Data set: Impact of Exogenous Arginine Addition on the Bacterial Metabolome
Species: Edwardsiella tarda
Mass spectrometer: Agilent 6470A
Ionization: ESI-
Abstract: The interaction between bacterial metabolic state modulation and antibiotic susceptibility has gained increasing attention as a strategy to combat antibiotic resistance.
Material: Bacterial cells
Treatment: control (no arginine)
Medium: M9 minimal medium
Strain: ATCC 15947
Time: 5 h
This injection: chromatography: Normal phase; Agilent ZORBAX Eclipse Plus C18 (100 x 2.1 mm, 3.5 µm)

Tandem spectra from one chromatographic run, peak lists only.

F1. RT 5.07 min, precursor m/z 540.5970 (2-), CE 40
Product m/z | Height
78.9579 | 31
99.9964 | 7
100.0028 | 41
111.0191 | 9
128.0341 | 17
144.0293 | 32
148.0616 | 32
168.0878 | 7
217.5868 | 100
303.4415 | 10
422.3015 | 8
891.2351 | 7
937.1682 | 11
944.0063 | 8
955.3796 | 7

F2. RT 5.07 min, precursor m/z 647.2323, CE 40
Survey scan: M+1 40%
Product m/z | Height
60.0922 | 13
78.9575 | 10
87.0572 | 10
128.0338 | 100
130.0493 | 11
146.0448 | 17
327.3701 | 14
373.9352 | 11
629.2137 | 11
642.8240 | 13
647.2271 | 54

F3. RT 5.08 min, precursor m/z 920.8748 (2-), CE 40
Product m/z | Height
127.0500 | 14
127.0861 | 9
128.0340 | 58
129.0657 | 15
142.0497 | 10
143.0812 | 13
154.0497 | 9
154.0976 | 12
156.1133 | 9
166.0496 | 8
171.0763 | 16
184.0605 | 11
189.0874 | 12
199.1085 | 7
202.0712 | 32
216.1344 | 16
228.1343 | 9
230.0838 | 8
238.1187 | 31
260.1248 | 22
282.1090 | 37
300.1194 | 14
304.1025 | 7
327.1672 | 9
371.1564 | 48
372.1497 | 7
389.1672 | 18
405.1508 | 12
548.2089 | 34
660.2731 | 61
661.2744 | 13
831.3342 | 9
858.3679 | 8
902.3643 | 22
903.3674 | 8
920.8713 | 100

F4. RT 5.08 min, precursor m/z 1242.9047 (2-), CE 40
Product m/z | Height
186.0764 | 7
198.0406 | 7
214.0711 | 22
215.0742 | 3
216.0507 | 8
221.0069 | 4
247.1945 | 3
258.0615 | 6
280.0432 | 20
296.0089 | 11
300.0723 | 5
303.4344 | 5
419.1342 | 4
577.0608 | 11
688.2227 | 7
695.9099 | 5
887.2660 | 6
903.2404 | 8
1069.3250 | 58
1069.8257 | 45
1070.3380 | 8
1160.2000 | 4
1204.9275 | 16
1205.4302 | 12
1205.9487 | 4
1212.9498 | 3
1213.4241 | 6
1214.4434 | 4
1224.4481 | 23
1224.9304 | 100
1225.4208 | 60
1225.9209 | 17
1233.8990 | 4
1242.9230 | 56
1532.4253 | 6
2441.1582 | 3

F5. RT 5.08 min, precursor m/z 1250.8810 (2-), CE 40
Product m/z | Height
171.9704 | 10
184.9546 | 6
186.0750 | 4
186.9317 | 6
212.9724 | 6
213.9802 | 11
214.0720 | 10
216.0511 | 9
225.9802 | 9
280.0442 | 9
282.0048 | 6
299.9820 | 6
300.0188 | 5
303.4451 | 7
311.9812 | 11
461.0876 | 5
477.0208 | 5
503.0993 | 11
531.0920 | 5
549.3130 | 5
658.1600 | 5
694.3347 | 6
720.1611 | 14
1077.3042 | 13
1077.8104 | 18
1142.9095 | 5
1157.8470 | 15
1158.3652 | 12
1232.8958 | 6
1233.4122 | 10
1233.9325 | 7
1242.4001 | 6
1242.8793 | 5
1243.4045 | 5
1252.3922 | 100
1252.8652 | 22

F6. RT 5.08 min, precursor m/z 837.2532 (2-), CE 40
Product m/z | Height
199.2441 | 24
218.8066 | 23
219.0509 | 100
219.0779 | 81
221.0658 | 44
237.4463 | 21
331.7375 | 23
383.1215 | 35
480.7438 | 20
580.7950 | 25
646.1981 | 68
727.2209 | 88
727.7211 | 39
837.2482 | 44
1623.7701 | 27

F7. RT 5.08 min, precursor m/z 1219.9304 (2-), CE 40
Product m/z | Height
176.6518 | 8
198.0404 | 12
214.0712 | 93
216.0510 | 21
217.5813 | 100
217.6064 | 13
303.4456 | 15
312.8022 | 8
1146.1057 | 9
1146.4020 | 17
1151.7521 | 9
1152.0892 | 19
1152.3975 | 12
1180.0886 | 12
1180.4371 | 12
1185.7897 | 13
1186.0924 | 45
1186.4281 | 30
1213.4497 | 56
1213.9442 | 49
1214.4363 | 50
1214.9497 | 25
1215.4457 | 17
1219.9152 | 34
1224.4174 | 28
1224.9149 | 63
1225.4218 | 51
1225.9342 | 21

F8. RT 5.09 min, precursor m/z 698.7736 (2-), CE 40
Product m/z | Height
100.0385 | 9
100.0453 | 2
101.0229 | 3
114.7999 | 2
119.0323 | 2
124.0387 | 2
127.0495 | 3
128.0335 | 8
132.4142 | 2
140.6315 | 2
184.0596 | 2
202.0709 | 3
218.0145 | 14
218.0408 | 6
238.1184 | 2
239.9838 | 2
260.1238 | 2
272.1229 | 2
274.0913 | 3
303.4350 | 2
371.1540 | 3
459.1550 | 3
477.1694 | 3
689.7722 | 4
698.7730 | 100
1074.4556 | 2

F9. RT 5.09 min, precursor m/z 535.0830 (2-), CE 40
Product m/z | Height
78.9577 | 100
96.9685 | 6
128.0341 | 21
134.0459 | 15
146.0444 | 7
158.9241 | 11
191.0105 | 6
217.5874 | 21
217.6142 | 51
238.6718 | 6
303.4483 | 7
371.0505 | 8
501.4131 | 6
535.0844 | 24
667.7027 | 7
991.2167 | 11

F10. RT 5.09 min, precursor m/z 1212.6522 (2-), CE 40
Product m/z | Height
186.0760 | 7
198.0398 | 15
214.0713 | 100
216.0503 | 26
258.0615 | 8
300.0715 | 19
303.3466 | 11
318.0820 | 7
1020.3697 | 6
1113.9149 | 17
1119.8958 | 9
1176.4369 | 7
1204.4352 | 20

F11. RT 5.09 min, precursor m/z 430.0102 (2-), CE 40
Product m/z | Height
78.9578 | 100
98.2015 | 4
127.5454 | 3
151.5266 | 4
158.7644 | 4
185.5340 | 4
193.8003 | 3
204.0516 | 6
208.0003 | 4
220.5345 | 11
220.5592 | 6
267.6767 | 5
284.3804 | 4
296.4743 | 4
311.9985 | 4
504.5608 | 4

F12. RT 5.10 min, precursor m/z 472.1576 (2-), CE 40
Product m/z | Height
66.9889 | 14
78.9578 | 15
94.2682 | 12
104.1209 | 12
105.5625 | 14
120.1568 | 14
128.0340 | 19
204.0512 | 14
219.0810 | 45
219.1085 | 72
297.9920 | 16
300.1116 | 30
304.2586 | 14
382.0084 | 14
417.6386 | 18
456.7408 | 14
472.1571 | 100
725.2127 | 18

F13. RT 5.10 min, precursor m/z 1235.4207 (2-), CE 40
Product m/z | Height
177.0154 | 2
186.0759 | 1
198.0398 | 1
202.9947 | 1
214.0712 | 6
216.0504 | 2
219.4972 | 1
221.0063 | 2
258.0622 | 1
280.0431 | 12
281.0478 | 1
300.0721 | 1
302.0256 | 1
308.8418 | 1
308.9666 | 1
418.0383 | 1
449.1766 | 1
543.0839 | 3
545.1627 | 1
561.0916 | 1
670.2081 | 2
688.2181 | 3
689.2249 | 1
887.2628 | 2
1061.3430 | 1
1061.8376 | 1
1091.3547 | 2
1091.8550 | 2
1092.3705 | 1
1141.8813 | 3
1142.3723 | 3
1142.8715 | 1
1225.4257 | 1
1225.9216 | 1
1226.4247 | 2
1235.4276 | 100

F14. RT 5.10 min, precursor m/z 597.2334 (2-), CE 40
Product m/z | Height
84.0272 | 2
88.0390 | 6
89.0230 | 18
100.0387 | 7
112.0386 | 3
127.0502 | 4
128.0339 | 10
130.8658 | 2
154.4699 | 3
156.1133 | 3
158.9219 | 3
181.7787 | 2
274.0931 | 4
303.4460 | 7
371.1556 | 4
477.1725 | 4
597.2344 | 100
680.2410 | 3
695.6912 | 5
859.0573 | 3
1034.3346 | 3
1051.4030 | 3

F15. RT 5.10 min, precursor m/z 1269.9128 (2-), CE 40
Product m/z | Height
186.0761 | 29
214.0715 | 18
216.0507 | 12
221.0060 | 11
224.8130 | 7
258.0621 | 7
280.0432 | 100
281.0489 | 8
300.0719 | 14
418.0369 | 7
543.0842 | 24
561.0940 | 14
670.2067 | 11
688.2082 | 8
887.2770 | 27
889.2497 | 8
909.2454 | 14
1072.3334 | 82
1072.8330 | 86
1073.3378 | 27
1073.8536 | 9
1213.4371 | 26
1213.9241 | 29
1214.4413 | 12
1235.4078 | 26
1235.9122 | 36
1236.4131 | 15
1246.4139 | 13
1251.3915 | 20
1251.8844 | 17
1516.4669 | 14
1958.5542 | 7
1959.5771 | 7
2300.6570 | 7
2306.7505 | 17
2307.7461 | 12

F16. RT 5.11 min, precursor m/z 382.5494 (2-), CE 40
Product m/z | Height
66.7838 | 6
71.0126 | 8
78.9578 | 93
91.1455 | 5
95.7777 | 6
104.5206 | 7
105.1778 | 6
115.0027 | 9
133.3681 | 7
134.0459 | 100
158.9249 | 7
206.0675 | 32
217.5725 | 27
217.5993 | 55
266.8719 | 6
269.1106 | 6
303.4524 | 8
315.0237 | 12
354.4845 | 6
382.5515 | 16
498.2360 | 6
686.1489 | 8

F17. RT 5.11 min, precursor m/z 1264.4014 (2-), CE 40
Product m/z | Height
186.0772 | 4
214.0706 | 13
216.0493 | 5
223.9551 | 4
223.9759 | 9
280.0430 | 11
300.0765 | 5
436.8527 | 4
473.0861 | 4
565.5943 | 4
840.9919 | 4
1072.3346 | 7
1214.9454 | 11
1235.4364 | 8
1240.9014 | 12
1241.3894 | 9
1264.4059 | 100

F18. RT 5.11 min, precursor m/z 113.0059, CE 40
Product m/z | Height
68.9945 | 100
69.0334 | 2
84.9897 | 3
85.0284 | 3

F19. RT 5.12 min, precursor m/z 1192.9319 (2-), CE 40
Product m/z | Height
186.0769 | 1
187.1245 | 1
198.0397 | 3
214.0715 | 18
216.0496 | 5
217.5925 | 2
217.6179 | 20
300.0715 | 3
318.0826 | 2
483.6205 | 2
585.2021 | 2
826.4943 | 2
999.3641 | 2
1098.8854 | 2
1183.9108 | 3
1192.9261 | 100
1854.9825 | 2

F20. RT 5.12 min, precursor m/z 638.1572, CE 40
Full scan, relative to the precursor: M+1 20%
Product m/z | Height
65.0755 | 12
128.0341 | 24
160.9210 | 12
168.0271 | 49
186.1046 | 12
194.0066 | 32
218.9837 | 92
259.0493 | 14
297.0710 | 32
323.0516 | 14
432.2451 | 13
538.1402 | 100
638.1614 | 30

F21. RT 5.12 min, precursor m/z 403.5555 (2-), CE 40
Product m/z | Height
58.0288 | 1
74.9898 | 1
78.9579 | 100
96.9683 | 8
107.0350 | 2
118.0318 | 1
134.0460 | 36
158.9243 | 11
174.9790 | 3
208.0367 | 2
211.0008 | 4
223.3223 | 1
254.9461 | 1
267.2324 | 1
272.9572 | 4
315.0243 | 2
336.0276 | 6
339.0771 | 5
346.0563 | 1
357.0889 | 3
381.0881 | 3
382.5493 | 8
383.0507 | 1
399.0995 | 1
403.5551 | 14
408.0104 | 3
419.0446 | 1
461.0575 | 2
686.1446 | 1
728.1542 | 7
729.1598 | 1

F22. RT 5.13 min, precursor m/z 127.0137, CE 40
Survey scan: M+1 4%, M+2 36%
Product m/z | Height
83.0490 | 4
85.0283 | 5
86.0234 | 11
100.0392 | 6
127.0134 | 100

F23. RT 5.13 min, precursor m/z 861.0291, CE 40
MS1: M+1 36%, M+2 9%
Product m/z | Height
78.9577 | 49
148.0021 | 11
158.9244 | 15
214.8603 | 16
218.8680 | 83
230.8570 | 22
242.0074 | 11
284.9012 | 13
292.8097 | 57
307.2664 | 12
309.8135 | 26
310.8203 | 76
324.8006 | 100
404.3177 | 10
437.2647 | 9
541.8949 | 16
625.9529 | 20
843.0227 | 24
861.0361 | 32

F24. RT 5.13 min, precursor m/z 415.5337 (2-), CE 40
Product m/z | Height
65.2553 | 3
78.9577 | 100
85.2859 | 4
114.7579 | 3
121.3446 | 3
128.5613 | 3
134.0456 | 4
142.5263 | 4
146.7356 | 3
219.7700 | 3
220.1228 | 19
239.7365 | 3
256.1818 | 4
506.2684 | 4
540.2498 | 4
765.7153 | 5

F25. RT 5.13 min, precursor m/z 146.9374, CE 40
Product m/z | Height
50.9400 | 20
61.9873 | 23
68.9945 | 100
89.0226 | 22
102.9472 | 22
118.9649 | 40

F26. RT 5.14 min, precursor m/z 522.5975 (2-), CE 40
Product m/z | Height
72.6606 | 14
76.2798 | 14
78.9578 | 63
100.0022 | 16
111.0188 | 16
118.0496 | 18
128.0336 | 71
134.0455 | 29
142.9000 | 13
144.0291 | 15
146.0453 | 19
146.8503 | 14
185.0210 | 17
217.8813 | 87
217.9080 | 100
267.2333 | 20
303.4460 | 27
313.4837 | 14
463.0711 | 22
469.8499 | 17
1006.3000 | 17

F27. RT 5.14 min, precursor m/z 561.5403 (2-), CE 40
Product m/z | Height
78.9578 | 100
88.0389 | 7
115.0849 | 7
118.6095 | 6
125.0348 | 8
127.0504 | 8
128.0342 | 11
152.8577 | 7
158.9237 | 7
160.9928 | 6
162.3943 | 7
176.9314 | 8
209.2606 | 8
218.7392 | 64
230.4689 | 7
490.8093 | 7
561.5462 | 12
819.0324 | 9

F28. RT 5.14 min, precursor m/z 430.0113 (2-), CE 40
Product m/z | Height
78.9578 | 100
134.0462 | 3
214.8593 | 3
230.8541 | 3
284.9017 | 2
303.4527 | 2
347.8992 | 1
391.9915 | 1
430.0144 | 1
478.9341 | 1
479.9438 | 2
564.0001 | 3
739.0582 | 2
781.0637 | 6

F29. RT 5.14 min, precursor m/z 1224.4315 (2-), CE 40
Product m/z | Height
177.0157 | 2
186.0760 | 2
198.0400 | 2
214.0713 | 11
215.0753 | 1
216.0506 | 3
218.0391 | 1
218.0659 | 1
221.0057 | 3
258.0615 | 1
280.0432 | 9
281.0480 | 1
298.0554 | 1
300.0720 | 2
306.0907 | 1
306.2167 | 1
449.1765 | 2
545.1586 | 1
628.1959 | 1
670.2079 | 2
688.2180 | 6
689.2229 | 1
887.2667 | 3
888.2712 | 1
1080.3638 | 1
1080.8525 | 1
1124.9094 | 1
1130.8893 | 3
1131.3842 | 2
1131.8851 | 1
1187.4205 | 1
1202.9242 | 1
1215.4296 | 3
1215.9243 | 2
1216.4213 | 1
1224.4155 | 100

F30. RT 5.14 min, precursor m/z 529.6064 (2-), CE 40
Product m/z | Height
75.5093 | 4
78.9577 | 89
91.7820 | 4
96.9682 | 29
100.0027 | 100
100.0388 | 5
107.0351 | 4
111.0186 | 74
128.0340 | 5
128.1775 | 4
134.0458 | 67
144.0289 | 82
148.0615 | 53
160.0255 | 6
164.1764 | 5
174.9772 | 4
192.9893 | 10
211.0003 | 32
221.0271 | 5
221.9390 | 17
290.2817 | 4
293.0991 | 11
342.0586 | 5
346.0549 | 13
419.0479 | 7
450.0842 | 6
463.0700 | 14
529.6076 | 6
609.1531 | 9
698.1933 | 5
915.1831 | 44
916.1984 | 8

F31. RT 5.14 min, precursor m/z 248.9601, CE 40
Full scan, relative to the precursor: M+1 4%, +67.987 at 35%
Product m/z | Height
101.0195 | 6
112.0905 | 3
112.9843 | 100
116.9947 | 4
118.9932 | 4
145.0096 | 8
164.9955 | 3
165.0157 | 5
185.0021 | 4
185.0227 | 4
188.9799 | 3
222.7883 | 10
228.9916 | 4

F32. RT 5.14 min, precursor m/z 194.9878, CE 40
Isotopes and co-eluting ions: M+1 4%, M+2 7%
Product m/z | Height
92.9277 | 3
93.0334 | 2
121.0276 | 1
123.0437 | 2
126.9990 | 2
127.0137 | 2
130.9913 | 100
147.0053 | 1
155.0146 | 2
155.9195 | 1
166.9957 | 1
175.0003 | 2
176.8954 | 2
194.9891 | 12

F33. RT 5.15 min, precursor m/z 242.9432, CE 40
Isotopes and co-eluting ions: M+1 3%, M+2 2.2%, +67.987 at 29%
Product m/z | Height
118.9651 | 20
128.9958 | 5
146.9600 | 80
174.9551 | 100
198.9996 | 4
199.0509 | 2
217.1652 | 2
222.9810 | 2

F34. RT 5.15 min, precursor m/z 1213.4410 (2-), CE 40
Product m/z | Height
186.0761 | 1
198.0399 | 3
214.0714 | 18
215.0744 | 1
216.0505 | 5
234.0606 | 1
256.0820 | 1
258.0614 | 2
300.0717 | 3
303.3455 | 1
303.4707 | 1
318.0822 | 1
606.2141 | 1
1020.3678 | 1
1020.8760 | 1
1113.9175 | 2
1114.4131 | 2
1114.9005 | 1
1119.8943 | 1
1120.3883 | 1
1176.4453 | 1
1176.9359 | 1
1191.4481 | 1
1191.9302 | 1
1204.4384 | 2
1204.9320 | 2
1205.4352 | 1
1213.4257 | 100

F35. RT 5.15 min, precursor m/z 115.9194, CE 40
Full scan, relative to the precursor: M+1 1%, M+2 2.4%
Product m/z | Height
59.0126 | 1
71.0489 | 1
72.0443 | 1
73.0282 | 4
74.0233 | 2
98.0238 | 1
99.9245 | 58
100.9245 | 1
115.9195 | 100

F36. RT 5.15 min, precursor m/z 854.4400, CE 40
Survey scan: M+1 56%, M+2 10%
Product m/z | Height
63.0936 | 13
78.9581 | 18
127.0497 | 32
128.0340 | 78
184.2290 | 12
193.1344 | 20
226.1204 | 27
321.1971 | 17
339.2024 | 69
394.9613 | 16
434.2008 | 15
854.4364 | 100

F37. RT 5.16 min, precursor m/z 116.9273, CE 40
Product m/z | Height
73.0282 | 2
99.9245 | 17
100.9247 | 1
116.9276 | 100

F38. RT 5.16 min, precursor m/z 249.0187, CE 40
Product m/z | Height
93.9571 | 3
94.9927 | 3
101.0197 | 7
102.9986 | 3
112.9843 | 100
115.1462 | 3
118.9942 | 6
125.0026 | 3
130.9933 | 3
144.9891 | 3
145.0098 | 5
152.8767 | 3
157.8492 | 2
164.9952 | 4
165.0169 | 3
180.9723 | 5
180.9897 | 3
185.0218 | 5
220.0217 | 17
228.9920 | 5

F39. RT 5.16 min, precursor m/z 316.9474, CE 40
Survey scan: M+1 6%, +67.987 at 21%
Product m/z | Height
112.9844 | 100
128.9949 | 9
137.1002 | 6
169.0076 | 12
180.9723 | 9
192.9909 | 8

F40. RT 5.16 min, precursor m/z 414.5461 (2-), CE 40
Product m/z | Height
78.9578 | 100
122.6352 | 5
129.9926 | 4
134.0459 | 5
162.8159 | 4
320.2954 | 5
630.1960 | 6
708.1301 | 7
